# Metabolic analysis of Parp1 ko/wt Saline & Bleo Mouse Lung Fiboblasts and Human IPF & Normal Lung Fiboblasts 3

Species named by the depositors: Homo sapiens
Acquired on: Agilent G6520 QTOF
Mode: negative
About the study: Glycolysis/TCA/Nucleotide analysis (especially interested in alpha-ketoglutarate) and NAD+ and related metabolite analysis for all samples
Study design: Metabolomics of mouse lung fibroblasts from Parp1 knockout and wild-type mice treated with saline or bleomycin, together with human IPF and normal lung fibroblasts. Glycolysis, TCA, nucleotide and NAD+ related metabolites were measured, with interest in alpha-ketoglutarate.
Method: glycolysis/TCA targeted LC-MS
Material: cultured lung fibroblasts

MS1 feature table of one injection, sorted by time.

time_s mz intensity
816 529.289 5.3e2
817 199.169 7.1e2
817 177.041 5.4e2
818 330.920 5.3e2
821 270.938 7.3e2
821 269.244 5.3e2
822 299.003 8.7e2
822 173.957 7.2e2
822 192.956 6.0e2
822 288.912 5.1e2
823 489.277 5.2e2
824 253.214 6.2e2
825 388.131 6.7e2
826 1063.019 6.3e2
826 177.036 6.1e2
827 227.203 7.9e2
827 472.245 5.5e2
828 208.070 6.3e2
828 257.818 5.3e2
828 199.167 5.2e2
829 981.802 6.5e2
830 195.034 8.5e2
831 209.933 7.0e2
831 728.996 4.8e2
833 235.178 7.6e2
833 423.091 6.0e2
833 212.928 5.1e2
834 513.295 5.4e2
834 187.096 5.0e2
834 132.901 4.9e2
835 785.979 9.3e2
835 262.058 5.6e2
835 709.943 5.3e2
835 152.940 5.3e2
836 581.957 8.4e2
836 271.087 5.2e2
836 253.217 5.1e2
836 192.957 5.1e2
837 162.837 7.0e2
837 347.083 5.9e2
